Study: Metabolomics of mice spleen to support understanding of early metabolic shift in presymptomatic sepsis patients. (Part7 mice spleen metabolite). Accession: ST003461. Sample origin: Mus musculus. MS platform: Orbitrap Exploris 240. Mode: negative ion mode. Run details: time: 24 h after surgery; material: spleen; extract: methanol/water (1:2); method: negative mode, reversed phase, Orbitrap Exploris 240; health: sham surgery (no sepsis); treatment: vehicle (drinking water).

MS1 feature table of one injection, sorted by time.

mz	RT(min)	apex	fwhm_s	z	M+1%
496.790	3.24	5.8e4	92	-	-
288.157	3.24	5.4e4	6	-	-
322.045	3.25	2.3e5	5	1	10
309.856	3.25	4.9e4	81	-	-
304.145	3.26	9.6e4	5	1	12
157.863	3.29	4.6e4	59	-	-
230.115	3.31	6.7e4	4	-	-
338.859	3.32	6.6e4	108	-	-
138.907	3.32	5.1e4	8	-	-
132.868	3.34	4.1e5	7	-	-
134.865	3.34	3.3e5	7	-	-
276.102	3.34	1.2e5	5	-	-
387.001	3.35	2.3e5	6	1	13
376.972	3.35	1.8e5	6	1	12
278.055	3.35	7.6e4	3	-	-
402.920	3.35	7.5e4	5	-	-
339.838	3.35	6.6e4	6	-	-
109.041	3.35	4.7e4	4	-	-
366.943	3.36	2.4e5	5	1	11
162.839	3.36	2.1e5	7	-	-
288.084	3.36	2.1e5	5	1	13
136.863	3.36	1.2e5	7	-	-
126.881	3.36	1.1e5	8	-	-
404.917	3.36	7.2e4	5	-	-
164.836	3.36	7.2e4	6	-	-
373.956	3.36	4.4e4	4	-	-
249.091	3.37	1.5e5	5	1	8
128.878	3.37	7.3e4	7	-	-
187.861	3.37	6.3e4	6	-	-
183.848	3.37	4.8e4	7	-	-
129.936	3.42	3.1e5	21	-	-
119.908	3.42	9.8e4	5	-	-
163.847	3.44	2.2e5	26	-	-
228.846	3.44	7.1e4	26	-	-
145.941	3.44	4.9e4	15	-	-
265.890	3.46	1.0e5	26	-	-
219.863	3.47	2.2e5	26	-	-
143.884	3.47	8.7e4	27	-	-
283.856	3.47	7.2e4	26	-	-
244.130	3.49	2.2e5	5	1	10
102.934	3.49	6.9e4	9	-	-
192.929	3.49	4.4e4	94	-	-
302.147	3.51	5.5e4	6	-	-
203.104	3.54	2.7e5	5	1	10
318.016	3.54	1.9e5	5	1	11
272.010	3.54	5.3e4	5	-	-
68.996	3.56	3.5e5	6	-	-
307.987	3.56	1.5e5	5	1	10
297.958	3.56	1.3e5	5	-	-
299.955	3.56	8.2e4	5	-	-
242.887	3.56	6.9e4	26	-	-
261.981	3.56	4.7e4	4	-	-
273.018	3.56	4.7e4	5	-	-
161.850	3.57	2.1e5	26	-	-
199.899	3.57	2.0e5	119	-	-
148.879	3.57	8.7e4	47	-	-
195.811	3.57	7.1e4	23	-	-
169.907	3.57	6.9e4	92	-	-
145.881	3.57	5.9e4	26	-	-
199.805	3.57	4.6e4	25	-	-
68.996	3.59	3.5e5	5	-	-
102.934	3.61	7.4e4	6	-	-
323.029	3.62	1.2e5	6	1	11
116.929	3.63	2.5e5	44	-	-
144.923	3.63	1.2e5	26	-	-
85.947	3.63	9.2e4	21	-	-
197.808	3.65	1.0e5	34	-	-
165.844	3.65	6.9e4	26	-	-
230.843	3.65	5.0e4	22	-	-
129.867	3.66	1.6e5	28	-	-
123.878	3.66	1.1e5	26	-	-
352.853	3.66	7.1e4	27	-	-
157.863	3.66	5.3e4	25	-	-
210.879	3.67	6.6e4	26	-	-
145.941	3.67	5.0e4	20	-	-
102.934	3.70	8.4e4	6	-	-
226.901	3.70	7.9e4	27	-	-
293.885	3.71	1.2e5	26	-	-
171.879	3.71	4.8e4	26	-	-
494.790	3.75	6.8e4	89	-	-
307.856	3.76	1.4e5	110	-	-
116.928	3.77	2.6e5	10	-	-
153.913	3.77	1.9e5	39	-	-
141.912	3.77	6.5e4	50	-	-
167.021	3.80	3.6e5	5	1	6
163.941	3.80	2.3e5	121	-	-
165.005	3.80	1.9e5	4	-	-
205.936	3.80	4.9e4	92	-	-
136.902	3.80	4.6e4	46	-	-
102.934	3.81	7.9e4	7	-	-
264.981	3.83	2.8e5	4	-	-
342.997	3.83	2.5e5	4	-	-
231.020	3.83	2.1e5	4	-	-
406.104	3.83	1.7e5	4	1	16
433.948	3.83	1.6e5	4	1	23
474.092	3.83	1.4e5	4	1	16
254.952	3.83	1.2e5	4	-	-
389.002	3.83	1.2e5	4	1	16
596.882	3.83	1.2e5	5	1	31
428.086	3.83	1.1e5	4	-	-
266.978	3.83	1.0e5	4	-	-
321.015	3.83	9.7e4	4	-	-
220.991	3.83	8.3e4	4	-	-
332.968	3.83	8.1e4	5	-	-
256.948	3.83	7.6e4	4	-	-
350.070	3.83	7.3e4	4	-	-
287.987	3.83	6.8e4	4	-	-
213.918	3.83	6.4e4	5	-	-
273.015	3.83	6.0e4	4	-	-
292.000	3.83	5.6e4	4	-	-
392.945	3.83	5.5e4	5	-	-
290.929	3.83	5.2e4	5	-	-
292.926	3.83	5.0e4	4	-	-
681.971	3.83	4.9e4	4	-	-
421.948	3.83	4.6e4	5	-	-
276.018	3.85	2.1e5	5	-	-
316.109	3.85	1.0e5	4	-	-
265.989	3.85	9.5e4	4	-	-
284.025	3.85	7.5e4	4	-	-
132.868	3.87	3.8e5	28	-	-
134.865	3.87	3.1e5	18	-	-
136.863	3.87	1.1e5	28	-	-
129.936	3.89	2.0e5	4	-	-
265.890	3.89	9.0e4	10	-	-
68.996	3.94	3.5e5	4	-	-
500.785	3.94	4.5e4	8	1	20
326.830	3.96	5.8e4	32	-	-
145.941	3.96	4.7e4	12	-	-
656.715	3.97	1.0e5	10	1	37
102.934	3.98	7.4e4	12	-	-
155.910	3.98	6.1e4	18	-	-
399.065	4.02	1.2e5	4	-	-
294.110	4.02	9.8e4	5	1	16
267.012	4.02	6.7e4	4	-	-
294.088	4.02	5.7e4	4	-	-
302.063	4.02	5.2e4	4	-	-
380.224	4.03	4.0e5	3	1	16
187.109	4.03	4.0e5	5	1	10
426.230	4.03	2.4e5	3	1	16
275.044	4.03	2.4e5	4	-	-
286.081	4.03	2.1e5	4	-	-
353.060	4.03	1.8e5	4	1	16
331.078	4.03	1.7e5	4	1	12
241.083	4.03	1.4e5	4	-	-
444.011	4.03	1.4e5	4	1	26
494.218	4.03	1.2e5	4	1	26
379.218	4.03	1.1e5	4	-	-
606.945	4.03	1.0e5	5	1	30
265.015	4.03	9.0e4	4	-	-
332.031	4.03	8.9e4	5	-	-
277.041	4.03	8.5e4	4	-	-
276.052	4.03	7.8e4	4	-	-
322.003	4.03	7.3e4	4	-	-
343.031	4.03	7.1e4	4	-	-
283.077	4.03	6.8e4	4	-	-
425.224	4.03	6.4e4	4	-	-
189.040	4.03	6.1e4	4	-	-
298.050	4.03	5.7e4	4	-	-
231.054	4.03	5.7e4	4	-	-
448.212	4.03	5.6e4	3	-	-
427.183	4.03	5.4e4	3	-	-
336.235	4.03	5.4e4	3	-	-
403.008	4.03	5.2e4	6	-	-
370.195	4.03	4.8e4	3	-	-
284.066	4.04	1.5e5	4	-	-
300.992	4.04	4.5e4	5	-	-
129.936	4.09	4.2e5	3	-	-
116.928	4.09	2.9e5	13	-	-
144.923	4.09	1.6e5	5	1	8
173.926	4.09	1.5e5	5	-	-
293.885	4.09	1.3e5	7	-	-
85.947	4.09	1.1e5	5	-	-
119.908	4.09	1.1e5	3	-	-
283.856	4.09	6.8e4	6	-	-
101.934	4.09	5.9e4	3	-	-
115.921	4.09	5.1e4	4	-	-
99.926	4.09	4.7e4	4	-	-
157.863	4.09	4.4e4	7	-	-
145.941	4.11	5.0e4	4	-	-
123.902	4.13	1.9e5	24	-	-
101.941	4.13	1.9e5	60	-	-
233.931	4.13	1.7e5	119	-	-
179.936	4.13	1.6e5	121	-	-
511.793	4.13	1.5e5	89	-	-
275.919	4.13	1.1e5	7	-	-
303.913	4.13	1.0e5	18	-	-
91.912	4.13	1.0e5	46	-	-
248.904	4.13	1.0e5	47	-	-
252.916	4.13	1.0e5	7	-	-
162.893	4.13	7.0e4	120	-	-
122.894	4.13	5.9e4	48	-	-
342.997	4.15	3.0e5	3	-	-
596.882	4.15	1.5e5	7	1	42
389.003	4.15	1.4e5	3	1	13
254.952	4.15	1.1e5	8	-	-
213.918	4.15	8.7e4	3	-	-
332.969	4.15	7.1e4	8	-	-
264.981	4.16	3.9e5	7	-	-
143.935	4.16	1.9e5	40	-	-
266.978	4.16	1.2e5	7	-	-
287.987	4.16	8.7e4	7	-	-
166.051	4.16	8.1e4	6	-	-
102.934	4.16	7.2e4	102	-	-
292.000	4.16	6.6e4	7	-	-
146.931	4.16	6.5e4	36	-	-
299.007	4.16	5.6e4	7	-	-
433.948	4.17	3.9e5	6	1	24
102.949	4.17	3.6e5	33	-	-
321.015	4.17	2.8e5	6	-	-
273.015	4.17	1.4e5	6	-	-
681.971	4.17	1.3e5	5	1	39
103.920	4.17	1.2e5	7	-	-
89.941	4.17	1.0e5	5	-	-
377.089	4.17	9.8e4	6	1	21
608.121	4.17	8.9e4	5	1	38
429.090	4.17	6.2e4	6	-	-
370.161	4.17	6.2e4	5	-	-
767.210	4.17	4.7e4	5	-	-
350.070	4.18	3.7e5	5	1	19
358.104	4.18	3.5e5	5	1	17
284.025	4.18	3.3e5	5	1	12
220.991	4.18	3.0e5	6	-	-
576.283	4.18	2.5e5	3	1	30
404.109	4.18	1.7e5	5	1	15
559.181	4.18	1.6e5	5	1	24
306.080	4.18	1.3e5	5	-	-
87.925	4.18	9.7e4	6	-	-
130.087	4.18	9.0e4	5	-	-
222.988	4.18	8.8e4	5	-	-
248.023	4.18	8.5e4	5	-	-
387.943	4.18	8.3e4	5	-	-
344.006	4.18	8.3e4	5	-	-
507.037	4.18	7.9e4	5	1	25
274.023	4.18	7.3e4	5	-	-
937.390	4.18	7.2e4	3	-	-
314.114	4.18	7.1e4	5	-	-
508.184	4.18	7.0e4	4	-	-
288.995	4.18	6.5e4	5	-	-
257.957	4.18	6.3e4	5	-	-
767.061	4.18	5.8e4	3	1	42
230.012	4.18	5.8e4	5	-	-
523.032	4.18	5.7e4	6	-	-
314.094	4.18	5.6e4	5	-	-
401.198	4.18	5.5e4	4	-	-
246.056	4.18	5.5e4	5	-	-
431.954	4.18	5.5e4	5	-	-
369.115	4.18	5.4e4	3	-	-
213.010	4.18	5.3e4	5	-	-
571.132	4.18	5.1e4	4	-	-
443.193	4.18	4.9e4	3	-	-
293.008	4.18	4.9e4	5	-	-
319.036	4.18	4.8e4	5	-	-
852.300	4.19	2.5e5	3	1	41
377.151	4.19	1.8e5	4	1	14
255.960	4.19	1.4e5	5	-	-
232.028	4.19	1.1e5	4	-	-
363.107	4.19	1.1e5	5	-	-
421.948	4.19	1.1e5	6	-	-
519.038	4.19	9.9e4	3	1	32
317.021	4.19	9.7e4	5	-	-
489.199	4.19	9.6e4	3	-	-
229.025	4.19	8.0e4	5	-	-
481.165	4.19	7.7e4	4	-	-
373.076	4.19	7.6e4	5	-	-
219.983	4.19	7.6e4	5	-	-
396.076	4.19	7.4e4	5	-	-
693.211	4.19	6.8e4	4	-	-
256.031	4.19	6.0e4	5	-	-
722.213	4.19	5.5e4	3	-	-
217.004	4.19	4.9e4	4	-	-
462.240	4.19	4.9e4	3	-	-
89.024	4.21	3.6e5	60	-	-
428.086	4.21	2.9e5	6	-	-
219.081	4.21	2.3e5	4	-	-
403.087	4.21	1.5e5	4	1	20
419.082	4.21	7.7e4	5	-	-
449.093	4.21	4.5e4	3	-	-
317.998	4.22	1.2e5	5	-	-
464.063	4.22	6.0e4	6	-	-
333.977	4.22	5.6e4	6	-	-
235.076	4.23	1.7e5	4	1	11
126.881	4.23	1.6e5	8	-	-
136.910	4.23	1.4e5	22	-	-
172.868	4.23	9.0e4	18	-	-
307.969	4.23	9.0e4	4	-	-
349.868	4.23	8.8e4	10	-	-
392.945	4.23	8.6e4	8	-	-
158.908	4.23	8.1e4	18	-	-
256.949	4.23	7.3e4	7	-	-
447.132	4.23	6.9e4	3	-	-
138.907	4.23	5.3e4	10	-	-
160.842	4.24	2.4e5	8	-	-
162.839	4.24	2.1e5	9	-	-
128.878	4.24	9.2e4	8	-	-
248.887	4.24	5.6e4	4	-	-
343.946	4.24	5.2e4	4	-	-
326.830	4.24	5.1e4	4	-	-
197.890	4.24	4.7e4	3	-	-
153.900	4.24	4.7e4	5	-	-
189.858	4.24	4.6e4	4	-	-
362.042	4.25	1.2e5	4	1	19
352.013	4.25	1.1e5	4	-	-
162.893	4.25	6.3e4	11	-	-
343.981	4.25	5.9e4	3	-	-
187.109	4.25	4.5e4	6	-	-
360.062	4.26	8.5e4	3	-	-
341.984	4.26	8.5e4	3	-	-
130.051	4.27	1.8e5	3	-	-
380.886	4.27	7.2e4	4	1	17
516.925	4.27	5.3e4	3	-	-
274.974	4.29	2.8e5	3	-	-
264.945	4.29	1.8e5	3	-	-
234.956	4.29	1.6e5	3	-	-
279.954	4.29	1.4e5	3	-	-
303.914	4.29	9.6e4	9	-	-
325.959	4.29	9.0e4	3	-	-
275.919	4.29	7.5e4	8	-	-
310.950	4.29	6.6e4	3	-	-
88.040	4.29	5.9e4	4	-	-
266.942	4.29	5.5e4	3	-	-
300.921	4.29	5.3e4	4	-	-
302.942	4.29	5.0e4	3	-	-
587.353	4.29	4.9e4	3	-	-
320.979	4.29	4.9e4	3	-	-
136.028	4.29	4.7e4	3	-	-
315.930	4.29	4.6e4	3	-	-
257.914	4.30	9.8e4	10	-	-
239.903	4.31	1.9e5	11	-	-
117.019	4.31	1.9e5	3	-	-
217.083	4.31	1.3e5	3	-	-
234.928	4.31	6.7e4	7	-	-
251.913	4.31	5.6e4	3	-	-
185.057	4.31	5.4e4	3	-	-
261.942	4.31	5.3e4	3	-	-
173.093	4.31	4.5e4	4	-	-
197.902	4.32	3.4e5	10	-	-
808.418	4.32	1.2e5	2	1	45
223.902	4.32	9.4e4	10	-	-
248.904	4.32	8.9e4	10	-	-
187.874	4.32	8.1e4	6	-	-
133.907	4.32	8.1e4	11	-	-
148.879	4.32	7.1e4	10	-	-
241.884	4.32	7.0e4	3	-	-
265.890	4.32	5.6e4	7	-	-
213.873	4.33	5.7e4	6	-	-
92.920	4.33	4.9e4	5	-	-
461.219	4.33	4.8e4	2	-	-
285.909	4.33	4.7e4	10	-	-
352.854	4.33	4.7e4	11	-	-
229.874	4.34	2.3e5	10	-	-
180.900	4.34	1.8e5	5	-	-
187.861	4.34	8.8e4	5	-	-
183.848	4.34	8.8e4	6	-	-
326.830	4.34	7.9e4	5	1	12
238.858	4.34	7.1e4	5	-	-
182.897	4.34	6.4e4	5	-	-
248.887	4.34	6.1e4	5	-	-
138.907	4.34	6.1e4	5	-	-
189.858	4.34	5.6e4	5	-	-
185.845	4.34	5.4e4	6	-	-
193.877	4.34	5.1e4	5	-	-
258.916	4.34	5.0e4	5	-	-
453.786	4.34	5.0e4	5	-	-
153.900	4.34	5.0e4	5	-	-
197.890	4.34	4.9e4	5	-	-
265.851	4.34	4.4e4	8	-	-
207.837	4.35	3.0e5	6	-	-
205.840	4.35	2.8e5	6	-	-
219.845	4.35	1.9e5	9	-	-
221.842	4.35	1.2e5	8	-	-
161.850	4.35	1.2e5	6	-	-
238.875	4.35	1.1e5	9	-	-
199.899	4.35	1.1e5	10	-	-
163.847	4.35	1.0e5	6	-	-
153.913	4.35	8.9e4	10	-	-
465.787	4.35	8.8e4	7	-	-
231.871	4.35	7.9e4	10	-	-
255.822	4.35	7.2e4	6	-	-
343.235	4.35	6.0e4	2	-	-
211.918	4.35	5.2e4	8	-	-
656.715	4.35	4.7e4	5	-	-
275.880	4.35	4.5e4	9	-	-
219.863	4.37	1.2e5	10	-	-
511.793	4.37	1.1e5	7	-	-
209.834	4.37	9.4e4	6	-	-
129.867	4.37	9.1e4	10	-	-
293.885	4.37	8.8e4	8	-	-
197.808	4.37	8.1e4	6	-	-
252.916	4.37	6.3e4	9	-	-
189.871	4.37	6.3e4	9	-	-
195.811	4.37	6.3e4	5	-	-
123.878	4.37	6.0e4	9	-	-
257.819	4.37	5.7e4	9	-	-
228.846	4.37	5.5e4	5	-	-
283.856	4.37	5.0e4	5	-	-
170.833	4.37	5.0e4	5	-	-
253.965	4.37	4.6e4	8	-	-
350.948	4.38	2.0e5	2	-	-
137.036	4.38	1.4e5	3	-	-
395.241	4.38	1.3e5	3	-	-
